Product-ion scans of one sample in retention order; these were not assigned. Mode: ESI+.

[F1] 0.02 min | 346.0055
95.0543:6,
97.0738:17,
98.9766:14,
100.9449:2,
112.1004:40,
113.1025:14,
116.9864:7,
127.9697:9,
132.9752:8,
152.9625:4,
161.0070:7,
258.0446:5,
258.2303:2,
260.0293:7,
261.0371:7,
274.9823:2,
287.0563:10,
302.0162:100,
303.0309:14,
309.1574:2,
310.9115:3,
320.6563:7

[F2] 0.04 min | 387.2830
91.0096:3,
97.0561:17,
105.0591:11,
109.0560:10,
123.0752:2,
127.9789:12,
135.0794:8,
141.8366:2,
253.1809:9,
255.9181:3,
265.0168:9,
265.2253:3,
271.1960:14,
293.0251:6,
302.0155:9,
306.0202:2,
355.0260:9,
384.9851:4,
385.1437:2,
387.2828:100

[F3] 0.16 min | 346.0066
95.0542:11,
97.0726:36,
99.0963:15,
109.9731:12,
111.0910:53,
112.1035:81,
113.0037:15,
113.1101:12,
118.1567:14,
121.0288:13,
128.0131:16,
156.9713:18,
157.9719:11,
168.0394:13,
171.0606:15,
258.0267:23,
289.0139:13,
300.0140:18,
301.0453:16,
302.0207:100,
303.0312:53,
304.0164:15

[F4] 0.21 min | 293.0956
101.0446:32,
102.0479:14,
113.9889:8,
114.0505:25,
114.1478:7,
121.0434:19,
132.0628:100,
148.1505:5,
160.0710:16,
293.0920:56

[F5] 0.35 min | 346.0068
97.0781:7,
97.9627:12,
98.0796:23,
99.0841:8,
99.9362:5,
110.9561:11,
111.0917:29,
112.0989:67,
113.0989:9,
113.9631:9,
114.9751:7,
115.9891:12,
171.0043:8,
199.0082:4,
258.0284:36,
259.0372:9,
260.0221:7,
302.0210:100,
303.0275:25,
305.0251:7,
339.2475:6,
346.0040:21

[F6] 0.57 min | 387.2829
97.0577:77,
109.0666:48,
111.0566:41,
113.9606:62,
129.0595:26,
135.1138:9,
271.0729:18,
271.2258:100,
271.7298:16,
289.2092:23,
291.1010:39,
302.0250:45,
309.2090:35,
315.3176:44,
319.8250:17,
354.9959:41,
369.0493:41,
369.9702:26,
385.3820:17

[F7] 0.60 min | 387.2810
91.0508:33,
97.0545:100,
100.0595:18,
105.0670:46,
106.0766:34,
109.0628:58,
132.0986:38,
175.2032:41,
265.0406:25,
271.1966:55,
272.2004:63,
287.2049:33,
289.2058:58,
289.3257:25,
324.7814:12,
324.9982:13,
336.9990:14,
337.2765:12,
339.9776:11,
340.9716:24,
342.8596:23,
363.8709:34

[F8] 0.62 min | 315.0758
157.9595:5,
315.0762:100

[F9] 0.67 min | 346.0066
97.0706:34,
98.0743:19,
99.0849:25,
111.0875:49,
112.0993:100,
113.1215:14,
115.9758:21,
132.9787:14,
134.9889:10,
142.9889:7,
149.9862:9,
258.0222:26,
259.0199:15,
261.0043:26,
272.9698:15,
285.0080:10,
301.7790:8,
302.0179:83,
303.0462:14,
304.0121:12,
343.0271:15,
346.0063:26

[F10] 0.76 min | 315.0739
267.1777:49,
274.9883:100

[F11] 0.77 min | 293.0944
114.0515:100,
116.9936:20,
121.0303:25,
132.0652:61,
160.0552:78,
160.1834:11,
250.9326:25

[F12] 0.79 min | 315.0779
117.0707:16,
279.2230:14,
297.1012:18,
315.0809:100

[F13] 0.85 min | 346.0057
97.0738:12,
99.0728:9,
107.9498:6,
111.0874:29,
112.0926:32,
115.9447:10,
116.0501:5,
117.9610:8,
123.9358:8,
131.9681:16,
132.9863:5,
136.0195:7,
143.0007:6,
149.0114:7,
258.0370:15,
259.0331:15,
261.0298:5,
302.0119:100,
303.0311:11,
319.2352:4,
322.8614:8,
346.0029:10

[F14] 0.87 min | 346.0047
97.0732:25,
99.0844:8,
101.9744:8,
111.0892:17,
112.0947:71,
112.8789:3,
113.0981:7,
114.9699:15,
125.9735:7,
128.9843:8,
131.9801:6,
132.9395:8,
172.0203:7,
199.0108:7,
258.0429:14,
269.9821:3,
302.0199:100,
303.0225:25,
303.3558:3,
304.0404:9,
330.9782:4,
343.1130:3

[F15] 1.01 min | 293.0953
100.0027:4,
101.0467:24,
102.0462:22,
114.0539:40,
116.9505:20,
118.0954:4,
121.0347:17,
132.0602:100,
136.8821:6,
160.0648:39

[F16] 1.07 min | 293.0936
101.0468:23,
102.9198:12,
114.0554:37,
115.9571:17,
132.0642:63,
133.0667:18,
134.9341:10,
160.0508:31,
195.9109:18,
275.9218:13,
293.0919:100

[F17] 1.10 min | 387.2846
97.0640:40,
108.9893:50,
109.0600:88,
116.9609:100,
119.0784:38,
123.0772:70,
163.0709:58,
271.1978:86,
284.1798:38,
290.2144:66,
301.9750:58,
312.1756:84,
314.0471:20,
321.2180:76,
356.3881:18,
359.0018:56,
370.2798:40,
384.9399:78

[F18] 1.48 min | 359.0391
98.9991:14,
256.0358:8,
262.9748:5,
267.7086:6,
268.9171:6,
269.0413:100,
269.7645:5,
270.0468:20,
287.0647:16,
299.0370:25,
299.2388:11,
300.9230:8,
301.0450:11,
302.0555:18,
311.1895:9,
312.1458:5,
313.3589:7,
315.0525:53,
316.0646:30,
318.1285:19,
339.1221:16,
357.0039:6

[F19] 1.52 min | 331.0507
99.0937:10,
104.9883:19,
105.0661:16,
120.0099:13,
125.0989:15,
128.9869:13,
269.2145:11,
287.0524:100,
288.0434:14,
288.9958:4,
290.9604:14,
293.0768:9,
305.0819:13,
306.0791:12,
328.0980:3,
329.0932:9

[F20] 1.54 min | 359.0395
100.9596:2,
131.9975:2,
132.0497:2,
134.0163:2,
168.9004:1,
255.0388:1,
268.7288:1,
269.0434:18,
270.0740:2,
271.0688:3,
283.0947:2,
286.7212:1,
287.0584:7,
297.0325:2,
300.0326:1,
301.0365:4,
313.0381:2,
315.0625:3,
341.0185:3,
357.0468:2,
357.2550:1,
359.0440:100

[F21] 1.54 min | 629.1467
132.0062:1,
279.0539:7,
315.0803:14,
337.0613:100,
338.0638:12,
339.0603:2,
412.9705:2,
629.1476:2

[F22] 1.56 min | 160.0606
85.0172:24,
100.9608:6,
102.0841:60,
103.0344:100,
105.0413:10

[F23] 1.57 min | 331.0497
96.9806:3,
98.9193:2,
98.9697:2,
111.0867:4,
123.0861:3,
125.1060:4,
269.0597:4,
271.0772:2,
287.0509:23,
287.8483:1,
288.0665:3,
288.9535:1,
305.0686:2,
315.0665:3,
328.0626:2,
331.0504:100

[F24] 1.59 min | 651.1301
257.0655:2,
269.0481:14,
270.0501:2,
287.0623:2,
301.0363:4,
314.7757:2,
315.0804:100,
316.0827:15,
317.0742:1,
337.0505:4,
359.0408:53,
360.0461:7,
381.0154:1,
404.0515:1,
439.0536:1,
472.9393:1,
651.1350:18

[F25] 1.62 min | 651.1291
269.0501:7,
271.0612:1,
287.0613:1,
293.0927:2,
294.1111:1,
297.0280:1,
301.0325:6,
314.9391:1,
315.0786:100,
315.3482:1,
316.0863:10,
317.0836:2,
341.0163:1,
357.0308:1,
359.0445:50,
360.0484:7,
361.0467:1,
403.0104:2,
412.9548:1,
435.9334:1,
503.0296:1,
651.1351:16

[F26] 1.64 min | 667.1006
102.0559:4,
315.0826:55,
315.2354:5,
316.0740:5,
331.0563:27,
332.1013:3,
333.0477:4,
337.1647:5,
353.0422:5,
357.9995:4,
359.0480:9,
372.0101:3,
375.0136:100,
375.1672:3,
376.0238:9,
377.0179:8,
377.6911:3,
378.1052:4,
421.9201:3,
429.0125:3,
569.1217:3,
667.1033:33

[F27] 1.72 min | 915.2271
287.0580:6,
294.0819:10,
315.0856:31,
316.1090:11,
331.0543:48,
331.3588:6,
332.0535:80,
333.0570:100,
334.0650:9,
335.0768:22,
337.0494:10,
407.1163:6,
581.9127:6,
623.1656:10,
624.1283:24,
625.1354:24,
628.8019:10,
667.0589:9,
749.0008:11,
770.9996:7,
820.1058:7,
828.4505:9

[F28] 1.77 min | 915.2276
290.8629:6,
293.1096:14,
305.0706:14,
315.0792:30,
327.1701:7,
331.0477:81,
331.1857:7,
332.0593:25,
332.1445:12,
333.0519:100,
334.0582:13,
339.8003:12,
353.0568:13,
456.9948:11,
623.1353:7,
625.1376:20,
626.1392:9,
645.0433:6,
651.0795:7,
732.5178:10,
738.4112:7,
749.1361:11

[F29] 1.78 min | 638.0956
86.0506:2,
104.0800:3,
114.0610:2,
115.1161:2,
116.0656:3,
132.0620:19,
133.0674:4,
160.0617:4,
291.9875:2,
292.8742:2,
293.0964:100,
293.7791:2,
294.0945:17,
295.0891:2,
296.1035:3,
315.0731:3,
347.0002:2,
348.0893:3,
373.0503:3,
461.0749:2,
549.8563:4,
560.1343:2

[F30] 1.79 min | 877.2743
102.0500:10,
160.0548:10,
161.0391:12,
257.0683:9,
293.0968:100,
294.0969:51,
295.0831:8,
295.3589:5,
295.8559:5,
297.7278:7,
301.2046:6,
315.1088:11,
316.1725:14,
331.0458:5,
332.0470:7,
393.6560:5,
504.0315:7,
591.2763:9,
673.0779:14,
683.0771:11,
711.0632:8,
728.0781:7

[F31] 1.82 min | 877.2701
68.9838:8,
116.0760:13,
132.0724:15,
160.0642:17,
292.7015:5,
293.0933:80,
293.8786:3,
294.0969:100,
295.0922:18,
312.9353:4,
331.0653:13,
349.0295:16,
508.1353:20,
646.1318:8,
771.7552:5,
835.8040:2

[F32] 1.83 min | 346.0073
95.0556:10,
97.0728:18,
98.0784:6,
99.0859:19,
99.9574:8,
100.9607:9,
107.0429:14,
111.0948:21,
112.0959:100,
113.0984:13,
117.8757:6,
128.9661:8,
130.0978:11,
133.0959:8,
136.0560:28,
154.0114:12,
156.0865:14,
192.9300:10,
230.0262:14,
258.0322:32,
299.0784:13,
302.0221:68

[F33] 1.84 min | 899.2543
293.0931:12,
294.0981:15,
313.7086:4,
315.0799:100,
316.0614:37,
317.0866:34,
323.9893:22,
337.0619:13,
510.8976:7,
584.7221:7,
585.1653:15,
606.8723:9,
608.1591:38,
611.1114:13,
667.0384:11,
721.0178:8,
733.9540:18

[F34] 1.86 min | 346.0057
83.9320:23,
97.0734:44,
98.9729:25,
99.0790:49,
102.9401:26,
111.0857:48,
112.0982:100,
114.1053:35,
114.9518:28,
116.9739:25,
125.9858:24,
131.9657:29,
192.9911:21,
259.0268:40,
259.9040:12,
293.0194:21,
301.0386:23,
302.0263:77,
303.0248:48,
303.7877:11,
328.0134:17,
344.3647:14

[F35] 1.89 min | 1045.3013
293.0957:100,
293.3419:1,
294.0995:20,
295.0883:3,
315.0780:14,
319.1222:1,
331.0464:1,
456.0910:1,
472.9701:1,
540.4518:1,
585.1850:25,
586.1908:6,
607.1716:2,
629.1481:3,
629.3266:1,
631.1273:2,
655.3855:1,
753.2231:2,
778.5018:1,
878.3683:1,
893.7327:1,
899.2718:2

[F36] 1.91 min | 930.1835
136.0609:21,
292.8950:27,
293.0950:100,
293.2487:15,
294.0907:12,
295.1111:57,
315.0804:98,
331.0458:37,
347.0125:35,
348.0973:23,
349.0154:77,
405.9484:39,
446.8358:15,
527.1699:25,
636.6000:16,
638.1389:24,
639.1055:70,
640.1066:32,
643.0901:18,
660.0747:16,
684.1316:14,
782.9405:13

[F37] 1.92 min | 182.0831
91.0507:100,
92.0548:5,
94.0436:7,
95.0449:22,
96.0571:8,
102.0438:5,
107.0478:51,
107.9298:1,
108.0479:15,
117.0610:9,
118.0388:6,
119.0471:67,
121.0515:7,
123.0411:61,
124.0850:1,
128.1372:2,
134.0628:4,
136.0723:32,
137.0780:6,
147.0412:6,
147.1145:4,
148.0478:3

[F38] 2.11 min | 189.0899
96.7914:3,
102.0500:100,
103.0529:17,
131.6821:18,
168.3427:7

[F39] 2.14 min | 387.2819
97.0620:65,
98.0591:39,
99.9280:17,
108.9787:8,
109.0582:100,
114.9919:6,
117.0598:41,
123.1099:42,
182.9670:16,
222.0479:18,
249.0441:23,
270.9895:10,
271.2080:15,
289.2124:51,
294.0118:27,
301.9975:28,
303.0054:34,
305.0391:21,
332.2231:34,
342.1314:17

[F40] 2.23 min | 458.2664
110.0668:7,
248.0135:2,
265.0042:10,
289.1162:7,
290.7796:5,
344.6628:3,
346.0169:8,
413.2269:7,
415.2772:7,
441.7712:2,
455.8928:4,
456.7058:8,
458.2723:100

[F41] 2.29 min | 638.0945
99.0841:1,
100.0926:1,
113.1009:1,
114.0688:2,
132.0629:13,
160.0553:5,
283.0279:1,
292.8149:1,
292.9443:1,
293.0945:100,
294.0995:17,
294.3285:1,
294.7073:1,
295.1068:6,
295.8173:1,
346.0196:1,
347.0126:4,
349.0212:1,
430.0221:1,
592.7145:1

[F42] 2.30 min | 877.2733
293.0906:100,
293.2199:4,
293.8791:6,
294.0910:30,
295.1142:19,
352.2152:16,
588.0939:22,
719.7686:10,
779.0622:5,
831.3607:16

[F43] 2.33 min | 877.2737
103.0451:29,
292.0649:8,
292.8497:7,
292.9465:13,
293.1065:87,
294.0990:100,
295.0927:74,
353.0256:8,
586.1692:17,
617.8477:21,
681.8894:5,
771.8917:8,
842.1504:21

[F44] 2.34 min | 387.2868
46.9128:14,
62.9398:18,
97.0620:100,
105.0650:5,
128.9054:15,
139.9952:23,
289.0260:13,
289.2287:14,
303.0081:25,
346.8533:6,
348.0193:15,
353.1622:23,
355.0400:22,
384.9761:16

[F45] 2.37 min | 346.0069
84.9540:6,
97.0731:22,
99.0862:11,
99.9753:5,
100.0914:7,
104.0551:6,
110.0627:7,
111.0844:35,
112.0958:58,
113.1028:11,
113.9588:7,
115.9700:5,
119.9751:7,
128.9876:5,
131.9717:6,
155.9946:4,
174.0106:7,
258.0347:30,
259.0222:6,
302.0174:100,
303.0228:32,
304.0121:8

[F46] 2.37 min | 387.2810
91.0457:5,
97.0583:100,
107.0864:38,
109.0623:26,
110.9039:9,
111.0648:36,
117.0674:35,
255.1960:39,
271.2052:39,
271.7040:10,
289.2834:23,
291.9607:48,
339.9344:42,
342.0223:51,
346.0089:25,
358.9576:42

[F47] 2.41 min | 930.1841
274.8318:7,
293.0848:100,
294.0883:40,
350.0689:11,
473.9042:17,
481.0418:8,
636.6223:4,
638.1099:89,
638.3119:24,
639.1484:26,
640.0789:39,
648.3758:8,
825.5424:10,
882.9118:7

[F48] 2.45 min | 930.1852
292.9373:8,
293.0867:92,
294.1115:45,
294.9733:11,
295.0945:42,
315.0766:10,
346.0132:23,
349.0110:32,
372.0498:34,
455.4693:8,
462.1115:28,
543.8640:12,
587.2609:10,
638.0995:60,
639.1019:100,
640.0970:46,
641.1295:43,
642.2292:16,
645.1202:25,
673.7027:8,
740.8975:29,
757.9420:20

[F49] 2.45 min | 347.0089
73.0862:8,
93.0380:7,
95.0510:8,
97.0719:21,
102.0665:9,
110.0654:41,
111.0889:35,
112.1023:46,
112.9590:7,
113.1007:18,
116.9797:8,
131.9928:7,
133.9890:6,
141.9837:9,
149.9815:7,
156.9944:7,
172.0340:6,
258.0277:30,
260.0249:7,
260.1481:7,
302.0198:100,
303.0227:7

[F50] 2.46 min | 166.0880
90.9662:1,
91.0473:14,
92.0535:4,
93.0657:3,
94.0609:4,
102.0438:8,
102.9512:2,
103.0499:77,
104.0511:16,
107.0482:3,
117.0096:1,
118.0616:6,
119.9464:3,
120.0793:100,
121.0829:12,
121.8643:2

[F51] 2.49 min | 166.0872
91.0503:8,
93.0612:6,
102.0497:2,
103.0515:78,
104.0512:7,
107.0523:8,
117.0811:2,
118.0596:7,
119.0684:3,
119.9864:1,
120.0777:100,
121.0773:20

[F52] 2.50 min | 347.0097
84.0673:10,
95.0539:9,
97.0683:34,
99.0839:14,
110.0704:56,
111.0982:19,
111.9805:10,
112.1004:100,
116.0456:10,
116.9444:9,
120.0771:14,
130.0623:25,
145.9884:17,
172.0319:14,
258.0380:19,
277.0543:10,
292.1112:9,
302.0233:90,
303.0309:22,
304.0403:9,
317.1506:10,
347.0066:13

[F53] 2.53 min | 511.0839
103.0438:5,
107.0468:8,
112.0925:16,
116.9514:7,
120.0792:27,
121.0818:7,
258.0099:11,
259.0285:7,
261.0103:11,
264.9162:4,
300.0292:12,
301.8337:2,
302.0340:33,
303.0157:9,
344.0104:9,
344.3936:4,
345.7545:5,
346.0094:100,
346.6562:2,
347.0133:20,
348.0175:7,
408.1147:11

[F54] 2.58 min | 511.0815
58.9832:3,
105.0301:13,
112.0963:24,
113.0975:8,
120.0823:52,
121.0798:10,
130.9681:8,
257.8549:4,
258.0168:10,
300.0260:8,
302.0193:73,
302.7791:5,
303.0155:10,
317.0626:5,
336.9575:11,
344.2646:4,
345.7820:5,
346.0069:100,
346.2687:5,
347.0109:19,
407.2318:10,
409.0000:2

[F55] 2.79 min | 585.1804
102.0585:1,
114.0508:7,
132.0620:16,
134.0454:2,
160.0623:2,
291.7769:1,
293.0996:100,
294.0982:15,
295.1019:2,
302.8879:1,
356.1738:1

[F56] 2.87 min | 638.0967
86.0517:2,
113.1060:1,
114.0526:5,
116.0634:2,
132.0673:15,
149.0596:1,
160.0605:4,
292.8279:2,
292.9066:2,
293.0991:100,
293.7141:1,
294.0939:14,
295.1029:4,
303.0475:1,
321.1317:2,
346.0308:1,
347.0146:9,
348.0309:1,
349.0251:1

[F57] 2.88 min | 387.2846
81.0636:19,
93.0748:28,
97.0587:37,
104.0488:10,
105.0666:15,
109.0836:4,
113.0978:26,
123.0755:16,
230.0937:4,
253.1905:14,
271.2119:30,
271.7542:8,
277.9536:19,
345.9960:33,
363.2027:25,
365.9030:13,
376.2653:25,
376.9668:18,
387.2827:100

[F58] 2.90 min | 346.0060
84.9484:6,
95.0462:6,
97.0715:45,
97.9542:3,
98.0726:4,
99.0887:23,
111.0924:15,
112.0983:64,
113.1018:8,
114.9825:5,
116.9839:6,
124.9789:5,
128.9812:4,
133.9932:8,
153.0028:3,
258.0323:13,
259.0481:6,
286.9930:5,
302.0207:100,
302.7573:4,
303.0298:25,
326.1049:5

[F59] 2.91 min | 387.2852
95.0786:36,
97.0571:23,
98.0687:42,
106.0578:26,
107.1315:12,
266.8274:9,
293.0397:23,
312.0338:49,
320.8038:26,
342.0142:28,
385.2047:9,
387.2836:100

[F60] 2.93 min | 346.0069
97.0715:41,
98.0834:10,
99.0914:5,
99.8960:5,
111.0887:11,
112.0971:83,
114.9695:8,
115.9711:5,
116.9814:10,
130.9931:4,
131.9763:5,
145.9869:12,
157.0026:6,
258.0346:22,
259.0290:22,
260.0191:5,
261.0099:4,
286.1111:4,
300.0189:9,
302.0222:100,
303.0183:8,
344.0089:7

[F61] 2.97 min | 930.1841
293.1009:47,
294.0961:31,
295.1006:13,
296.1606:5,
328.0308:10,
328.7677:14,
331.0691:11,
345.2622:8,
347.1060:7,
359.6639:7,
363.0485:12,
375.2721:7,
569.0922:10,
638.0992:27,
639.1066:100,
640.1162:45,
640.2833:11,
641.1161:29,
690.9864:13,
692.0396:9,
737.0492:10,
777.9216:9

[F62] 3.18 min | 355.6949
93.0377:31,
110.0699:100,
111.0626:38,
136.9869:15,
270.7866:22,
271.2235:10,
286.1323:21,
287.3480:8,
288.2630:4,
294.7086:2,
300.1414:18,
311.0018:17,
311.1682:8,
335.3590:9,
339.1024:9,
355.6958:80

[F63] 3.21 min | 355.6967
93.0413:13,
110.0745:100,
116.0836:9,
120.0738:16,
288.2075:5,
314.3066:20,
334.1629:4,
339.3339:14,
343.1990:4

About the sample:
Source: Homo sapiens
Instrument: micrOTOF-Q II
Study: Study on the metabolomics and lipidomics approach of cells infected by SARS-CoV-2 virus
